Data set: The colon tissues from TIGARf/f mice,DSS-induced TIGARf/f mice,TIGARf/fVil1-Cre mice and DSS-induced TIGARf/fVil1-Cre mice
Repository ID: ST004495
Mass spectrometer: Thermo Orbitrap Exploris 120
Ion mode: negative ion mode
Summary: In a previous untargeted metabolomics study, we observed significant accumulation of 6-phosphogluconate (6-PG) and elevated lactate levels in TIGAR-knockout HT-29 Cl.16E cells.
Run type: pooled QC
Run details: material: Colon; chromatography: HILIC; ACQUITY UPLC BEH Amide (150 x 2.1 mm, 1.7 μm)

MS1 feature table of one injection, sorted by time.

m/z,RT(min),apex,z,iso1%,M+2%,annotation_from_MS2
170.8332,4.51,3.6e7,1,4,71,
168.8363,4.51,2.4e7,-,-,-,
174.8285,4.51,9.8e6,-,-,-,
134.8947,4.51,7.0e6,-,-,-,
255.8222,4.51,3.3e6,-,-,-,
257.8192,4.51,3.0e6,-,-,-,
176.8259,4.51,2.6e6,-,-,-,
189.8615,4.51,2.1e6,-,-,-,
219.8454,4.51,2.1e6,-,-,-,
153.8686,4.51,1.8e6,-,-,-,
191.8581,4.51,1.7e6,-,-,-,
120.0316,4.51,1.7e6,-,-,-,
169.8343,4.51,1.7e6,-,-,-,
221.8425,4.51,1.3e6,-,-,-,
209.9490,4.52,2.4e7,1,12,14,
136.8917,4.52,2.2e6,-,-,-,
139.9846,4.52,1.2e6,-,-,-,
152.0023,4.53,2.3e7,1,4,5,C3H6NO4S-
182.9300,4.53,9.8e6,1,13,46,
163.8403,4.53,9.8e6,-,-,-,
165.8373,4.53,9.5e6,-,-,-,
164.8395,4.53,8.9e6,-,-,-,
162.8425,4.53,8.6e6,-,-,-,
166.8355,4.53,4.7e6,-,-,-,
155.9111,4.54,4.2e6,-,-,-,
160.8420,4.54,3.5e6,-,-,-,
157.9082,4.54,3.3e6,-,-,-,
167.8344,4.54,3.0e6,-,-,-,
92.9280,4.54,2.5e6,-,-,-,
94.9251,4.54,1.6e6,-,-,-,
146.8668,4.54,1.4e6,-,-,-,
144.8697,4.54,1.4e6,-,-,-,
112.9225,4.55,1.4e6,-,-,-,
198.9542,4.56,1.4e6,-,-,-,
132.8679,4.58,3.1e6,-,-,-,
134.8652,4.58,2.6e6,-,-,-,
267.0735,4.59,5.3e7,1,10,1,
156.9123,4.59,2.9e6,1,3,59,
303.0502,4.59,2.4e6,1,12,33,
162.8390,4.59,2.4e6,-,-,-,
114.9207,4.59,1.2e6,-,-,-,
209.9490,4.60,3.2e7,1,13,15,
182.9301,4.60,1.5e7,1,12,48,
202.0788,4.60,2.9e6,1,10,-,
176.8259,4.60,2.4e6,-,-,-,
120.0316,4.60,1.6e6,1,6,-,C4H2N5-
139.8970,4.60,1.4e6,-,-,-,
170.8332,4.61,2.9e7,-,-,-,
172.8306,4.61,2.1e7,1,7,42,
168.8363,4.61,1.8e7,-,-,-,
197.8079,4.61,7.1e6,-,-,-,
195.8109,4.61,5.4e6,1,2,-,
199.8050,4.61,4.1e6,-,-,-,
112.9856,4.61,1.8e6,-,-,-,
169.8342,4.61,1.7e6,-,-,-,
85.0043,4.61,1.7e6,-,-,-,
153.8686,4.61,1.6e6,-,-,-,
189.8615,4.61,1.5e6,-,-,-,
243.8993,4.62,3.6e6,-,-,-,
255.8222,4.62,3.5e6,-,-,-,
257.8192,4.62,3.3e6,-,-,-,
219.8454,4.62,2.3e6,-,-,-,
261.8924,4.62,1.6e6,-,-,-,
221.8425,4.62,1.5e6,-,-,-,
245.8948,4.62,1.3e6,-,-,-,
216.8804,4.62,1.2e6,-,-,-,
141.0169,4.64,4.7e6,-,-,-,
197.8522,4.66,3.2e6,1,6,60,
195.8552,4.66,2.4e6,-,-,-,
112.9856,4.71,2.0e6,-,-,-,
300.0395,4.71,1.4e6,1,10,-,
141.0169,4.72,5.2e6,-,-,-,
120.0316,4.75,1.3e6,-,-,-,
197.8522,4.77,2.5e6,1,7,62,
176.8259,4.77,1.7e6,-,-,-,
170.8332,4.78,2.3e7,1,5,77,
168.8363,4.78,1.5e7,-,-,-,
174.8285,4.78,6.6e6,-,-,-,
195.8552,4.78,2.0e6,-,-,-,
120.0316,4.83,1.3e6,1,5,-,
141.0170,4.86,6.0e6,-,-,-,
103.0401,4.95,7.5e6,1,5,-,
146.9660,4.97,3.5e6,-,-,-,
171.9469,5.00,1.3e6,-,-,-,
89.0244,5.02,1.6e8,1,3,1,
187.0419,5.02,5.0e7,1,7,1,
186.0456,5.02,1.3e7,1,2,27,
201.0380,5.02,9.4e6,1,7,1,
202.0788,5.02,3.0e6,1,12,-,
221.0123,5.02,2.2e6,1,6,4,C7H9O6S-
247.0136,5.02,2.0e6,1,8,-,
120.0316,5.02,1.7e6,1,6,-,C4H2N5-
87.0088,5.02,1.2e6,-,-,-,
173.9626,5.03,1.8e6,-,-,-,
243.9680,5.04,3.8e6,-,-,-,
171.0275,5.04,1.9e6,1,6,-,
174.0020,5.04,1.9e6,-,-,-,
352.1243,5.06,4.5e6,1,15,3,
170.8332,5.07,3.5e6,-,-,-,
168.8362,5.07,2.3e6,-,-,-,
172.8303,5.07,2.2e6,-,-,-,
325.0889,5.08,2.5e7,1,11,3,
298.0699,5.08,9.8e6,1,11,32,
244.0826,5.08,6.0e6,1,11,2,C10H14NO6-
262.0932,5.09,9.4e6,1,11,2,C10H16NO7-
376.0855,5.09,1.9e6,1,14,3,C12H17F3NO9-
154.0510,5.09,1.3e6,1,8,-,C7H8NO3-
98.0248,5.11,1.2e7,1,5,1,
361.1247,5.11,4.0e6,1,15,3,
141.0170,5.18,8.1e6,-,-,-,
112.9858,5.23,1.7e6,-,-,-,
85.0043,5.25,1.9e6,-,-,-,
89.0244,5.26,4.9e6,-,-,-,
112.9856,5.26,2.2e6,-,-,-,
141.0169,5.27,8.6e6,-,-,-,
98.0248,5.28,3.6e6,-,-,-,
87.0088,5.28,1.3e6,1,4,-,
409.3108,5.29,1.3e6,1,31,4,
240.9696,5.32,1.2e6,-,-,-,
217.0030,5.33,9.4e6,-,-,-,
141.0169,5.33,8.4e6,-,-,-,
201.0255,5.33,1.7e6,-,-,-,
234.9758,5.33,1.5e6,-,-,-,
218.1034,5.38,2.2e6,1,10,-,pantothenic acid; C9H17NO5 [M-H]-
101.0244,5.41,2.8e6,-,-,-,C4H5O3-
101.0244,5.44,4.7e6,1,4,1,C4H5O3-
134.0473,5.44,1.6e6,1,7,-,C5H4N5-
341.0832,5.54,5.0e6,1,12,-,
314.0649,5.54,2.1e6,-,-,-,
278.0882,5.56,9.4e6,1,12,2,C10H16NO8-
260.0776,5.56,6.4e6,1,12,-,
140.0354,5.56,3.5e6,1,6,-,
235.9736,5.56,2.0e6,-,-,-,
170.0459,5.56,1.6e6,-,-,-,C7H8NO4-
184.0615,5.56,1.3e6,-,-,-,
93.0206,5.59,1.2e6,-,-,-,
156.9908,5.60,1.2e8,1,4,7,
352.9442,5.60,5.1e7,1,9,22,
450.9215,5.60,3.3e7,1,11,29,
254.9679,5.60,2.2e7,1,7,15,
548.8988,5.60,1.7e7,1,13,38,
646.8757,5.60,1.5e7,1,16,47,
744.8528,5.60,7.6e6,1,20,55,
842.8295,5.60,4.1e6,1,21,66,
940.8063,5.60,2.1e6,1,19,72,
120.0316,5.60,1.9e6,-,-,-,C4H2N5-
142.9753,5.60,1.6e6,-,-,-,
650.8731,5.60,1.4e6,1,10,12,
338.9286,5.60,1.3e6,-,-,-,
728.8788,5.60,1.2e6,1,18,46,
630.9018,5.61,2.2e6,1,15,32,
336.9711,5.62,4.6e6,1,9,12,
434.9476,5.62,3.3e6,1,11,22,
202.0788,5.62,3.3e6,1,13,-,
532.9248,5.62,2.0e6,-,-,-,
238.9939,5.63,2.8e6,1,7,8,
141.0170,5.64,1.5e7,1,4,1,
320.9971,5.64,1.3e6,1,10,7,
235.9737,5.65,2.2e6,1,6,-,
181.0718,5.66,3.1e6,-,-,-,C6H14O6 [M-H]-
101.0244,5.67,1.7e6,1,4,-,
71.0138,5.67,1.7e6,1,3,-,
409.3108,5.67,1.5e6,1,29,5,
221.0307,5.67,1.4e6,1,4,13,
87.0088,5.67,1.4e6,1,3,-,
141.0170,5.69,1.4e7,-,-,-,
89.0244,5.69,4.8e6,1,4,1,C3H5O3-
179.0561,5.69,2.3e6,1,7,-,
116.0718,5.69,2.2e6,1,6,-,
71.0139,5.69,1.6e6,1,3,-,
278.0882,5.69,1.5e6,1,13,-,C10H16NO8-
102.0197,5.69,1.4e6,-,-,-,
113.0245,5.69,1.4e6,1,7,-,
134.0473,5.69,1.7e6,1,7,-,
182.0320,5.72,1.3e6,-,-,-,C5H4N5O3-
146.9660,5.72,1.2e6,-,-,-,
208.9850,5.74,2.9e6,-,-,-,
185.0220,5.75,1.3e6,-,-,-,
124.0074,5.76,2.4e8,1,0,4,C2H7NO3S [M-H]-
249.0220,5.76,1.0e7,-,-,-,C4H13N2O6S2-
374.0361,5.76,2.4e6,-,-,-,
286.9779,5.76,2.2e6,1,4,14,
125.0068,5.76,1.8e6,-,-,-,
93.0207,5.76,1.2e6,-,-,-,
79.9573,5.77,5.4e6,-,-,-,
125.0107,5.77,5.2e6,-,-,-,
499.0511,5.77,5.0e6,-,-,-,
119.9762,5.77,3.7e6,-,-,-,C2H2NO3S-
202.0788,5.77,3.2e6,1,9,-,
749.0803,5.77,2.0e6,-,-,-,
624.0659,5.77,1.9e6,-,-,-,
146.0459,5.77,1.5e6,-,-,-,
521.0331,5.77,1.2e6,1,15,17,
271.0040,5.78,7.3e6,1,4,9,C4H12N2NaO6S2-
119.9761,5.78,3.9e6,-,-,-,C2H2NO3S-
114.0561,5.78,1.3e6,-,-,-,
208.9849,5.79,5.2e6,-,-,-,
182.0320,5.80,3.0e6,-,-,-,C5H4N5O3-
139.0262,5.80,2.0e6,-,-,-,C4H3N4O2-
128.0354,5.82,5.2e6,1,6,-,C5H6NO3-
213.0129,5.82,1.7e6,-,-,-,
85.0043,5.83,1.3e6,-,-,-,
134.0473,5.84,1.7e6,1,5,-,
141.0169,5.86,1.6e7,-,-,-,
237.0914,5.88,6.6e6,1,8,4,
146.9660,5.99,4.6e6,-,-,-,
221.0307,6.02,1.4e6,-,-,-,
567.0064,6.03,1.6e6,1,20,-,
373.0100,6.04,3.2e6,1,9,-,
537.0167,6.04,2.8e6,1,20,-,
455.0131,6.04,2.5e6,1,10,-,
120.0316,6.04,2.2e6,-,-,-,C4H2N5-
141.0169,6.05,3.5e8,1,4,1,
305.0230,6.05,1.7e8,1,10,2,
387.0256,6.05,1.6e8,1,11,2,
469.0288,6.05,1.1e8,1,13,3,
551.0321,6.05,1.1e8,1,16,4,
223.0200,6.05,9.4e7,1,6,1,
633.0351,6.05,7.8e7,1,19,5,
715.0382,6.05,5.5e7,1,22,6,
797.0412,6.05,2.2e7,1,23,6,
879.0441,6.05,1.4e7,1,24,8,
202.0788,6.05,1.3e7,1,11,-,
961.0471,6.05,1.1e7,1,25,5,
1043.0505,6.05,5.2e6,1,34,-,
127.0013,6.05,3.9e6,-,-,-,
70.3377,6.05,3.8e6,-,-,-,
291.0074,6.05,3.3e6,1,12,-,
203.0869,6.05,2.9e6,-,-,-,
79.4493,6.05,2.5e6,-,-,-,
619.0196,6.05,2.1e6,1,18,-,
1002.0488,6.05,2.0e6,1,34,-,
124.0016,6.05,1.8e6,-,-,-,
920.0463,6.05,1.6e6,2,69,-,
93.0207,6.05,1.5e6,-,-,-,
209.0043,6.05,1.3e6,-,-,-,
961.5477,6.05,1.3e6,-,-,-,
701.0222,6.06,2.1e6,1,19,-,
985.0082,6.06,1.3e6,1,27,-,
903.0047,6.07,1.8e6,1,26,-,
649.0093,6.07,1.4e6,1,20,-,
821.0022,6.07,1.4e6,1,30,-,
738.9992,6.07,1.2e6,-,-,-,
143.9914,6.10,2.2e6,1,3,-,
221.0307,6.12,1.9e6,-,-,-,
85.0043,6.14,1.7e6,-,-,-,
134.0473,6.14,1.5e6,1,6,-,
146.9660,6.20,5.5e6,-,-,-,
88.0403,6.36,2.1e6,-,-,-,
202.0788,6.41,1.6e6,1,13,15,
120.0316,6.41,1.4e6,1,5,-,C4H2N5-
88.0404,6.42,5.3e7,1,4,-,
130.0622,6.42,9.7e6,1,5,1,C4H8N3O2-
283.1136,6.42,8.9e6,1,8,1,
212.0653,6.42,1.3e6,1,8,-,
85.0295,6.43,6.6e6,1,3,-,
129.0194,6.43,4.0e6,1,5,1,C5H5O4-
215.0398,6.43,2.2e6,1,4,-,
436.1647,6.43,1.5e6,1,12,-,
245.0432,6.45,4.7e6,1,7,2,C6H14O8P-
217.0030,6.63,2.2e6,-,-,-,
74.0247,6.67,1.5e6,-,-,-,
146.9660,6.70,5.8e6,-,-,-,
74.0248,6.70,3.1e6,1,2,1,
141.0170,6.83,5.7e6,-,-,-,
242.0799,6.85,7.8e7,1,7,1,
316.1166,6.85,5.0e7,1,11,2,C8H20NO6P [M+CH3COO]-
573.2194,6.85,5.5e6,1,20,5,
202.0788,6.85,3.5e6,1,9,-,
299.1014,6.85,2.9e6,1,11,-,
830.3220,6.85,1.5e6,1,31,-,
398.1193,6.85,1.4e6,1,14,-,
319.0912,6.85,1.3e6,1,10,-,
145.0619,6.86,3.1e7,1,6,1,C5H9N2O3-
127.0513,6.86,5.8e6,1,5,1,C5H7N2O2-
313.1130,6.86,5.6e6,1,11,2,
402.1642,6.86,5.5e6,1,15,3,
128.0353,6.86,1.6e6,1,7,-,
187.1088,6.87,1.3e6,1,9,-,
120.0316,6.88,1.3e6,-,-,-,C4H2N5-
230.0394,6.89,5.6e6,1,6,1,
101.0244,6.91,1.3e6,1,5,-,
117.0194,6.93,3.0e7,1,4,1,C4H5O4-
73.0295,6.93,1.1e7,1,3,-,
104.0353,6.97,2.3e6,1,3,-,C3H6NO3-
179.0561,6.98,7.5e7,1,7,1,
239.0772,6.98,1.3e7,1,10,2,C8H15O8-
161.0455,6.98,8.0e6,1,6,1,
215.0328,6.98,3.1e6,1,6,33,
87.0088,6.98,1.6e6,1,3,-,
182.0224,6.98,1.6e6,1,3,-,C4H9NO5P-
104.0354,6.99,1.9e6,1,4,-,C3H6NO3-
214.0486,7.07,3.4e7,1,6,1,C5H13NO6P-
388.1091,7.07,2.2e6,1,13,3,
299.0262,7.07,1.6e6,1,5,-,
451.0861,7.07,1.3e6,1,13,-,
296.0517,7.07,1.3e6,1,7,2,
115.0037,7.09,2.2e6,1,4,-,C4H3O4-
71.0139,7.10,2.0e6,1,3,-,
146.9660,7.14,4.5e6,-,-,-,
174.0408,7.25,5.6e6,1,7,1,
85.0295,7.30,1.3e6,1,5,-,
146.0459,7.31,1.1e8,1,6,1,
128.0353,7.31,2.2e7,1,5,1,
102.0561,7.31,1.4e7,1,4,-,C4H8NO2-
315.0810,7.31,9.3e6,1,11,2,
337.0629,7.31,3.6e6,1,10,3,
202.0788,7.31,3.1e6,1,11,-,
168.0278,7.31,2.6e6,1,7,-,
183.9707,7.31,1.5e6,-,-,-,
129.0194,7.31,1.2e6,1,7,-,
359.0442,7.32,2.2e6,1,11,3,
120.0316,7.32,1.4e6,-,-,-,C4H2N5-
98.0248,7.32,1.2e6,1,4,-,
231.0235,7.35,3.3e6,1,6,-,
273.0381,7.39,2.4e6,1,8,-,C7H14O9P-
146.9660,7.44,4.5e6,-,-,-,
132.0303,7.50,5.7e6,1,5,1,C4H6NO4-
606.0743,7.78,1.3e7,1,21,5,
628.0562,7.78,2.5e6,1,19,5,
662.1019,7.79,5.0e6,1,24,6,
540.0537,7.79,4.3e6,1,19,4,
333.0593,7.84,2.3e6,1,10,2,C9H18O11P-
96.9601,7.88,2.5e6,-,-,-,
613.1399,7.90,2.0e6,1,22,6,
96.9601,7.91,1.8e7,-,-,-,
194.9058,7.91,4.1e6,-,-,-,
174.9374,7.91,4.0e6,-,-,-,
133.0143,7.91,3.0e6,1,5,-,C4H5O5-
194.9275,7.91,1.2e6,-,-,-,
146.9660,7.96,3.8e6,-,-,-,
565.0477,8.00,5.4e6,1,17,5,Uridine diphosphate glucose; C15H24N2O17P2 [M-H]-
445.0528,8.00,1.4e6,1,12,3,C11H19N4O11P2-
133.0143,8.06,3.0e6,1,5,1,Malic acid; C4H6O5 [M-H]-
210.0285,8.06,1.8e6,1,4,-,
96.9696,8.06,1.3e6,-,-,-,
78.9590,8.09,4.9e6,-,-,-,
168.0431,8.69,1.2e6,-,-,-,
611.1445,8.80,5.2e6,1,25,12,
305.0687,8.80,3.6e6,2,26,-,
633.1265,8.80,1.3e6,1,26,11,
141.0169,10.40,3.1e6,-,-,-,
141.0169,10.89,2.9e6,-,-,-,
141.0169,11.61,2.8e6,-,-,-,
409.3107,11.65,6.9e6,1,31,5,
94.9806,12.49,2.1e6,-,-,-,
292.8915,12.51,1.8e6,-,-,-,
172.9579,12.51,1.7e6,-,-,-,
232.9247,12.52,4.5e6,-,-,-,
196.9943,12.52,1.2e6,-,-,-,
256.9611,12.54,3.1e6,-,-,-,
154.9474,12.54,1.8e6,-,-,-,
119.0170,12.60,1.6e6,-,-,-,
202.0788,12.79,1.7e6,-,-,-,
120.0316,12.80,1.2e6,-,-,-,C4H2N5-
143.1078,12.89,1.2e6,-,-,-,
120.0316,12.98,1.3e6,-,-,-,C4H2N5-
85.0043,13.05,1.3e6,-,-,-,
73.0295,13.10,2.6e6,1,4,-,
205.1598,13.10,1.3e6,-,-,-,
141.0170,13.23,7.3e6,-,-,-,
85.0043,13.31,1.2e6,-,-,-,
120.0316,13.44,1.2e6,-,-,-,
141.0170,13.53,6.2e6,-,-,-,
120.0316,13.53,1.2e6,-,-,-,
85.0043,13.74,1.2e6,-,-,-,
120.0316,13.89,1.2e6,-,-,-,
85.0043,14.01,1.5e6,-,-,-,
202.0788,14.16,1.6e6,-,-,-,
120.0316,14.16,1.3e6,-,-,-,
120.0316,14.34,1.3e6,-,-,-,
120.0316,14.70,1.3e6,-,-,-,
120.0316,14.80,1.2e6,-,-,-,
120.0316,14.89,1.2e6,-,-,-,
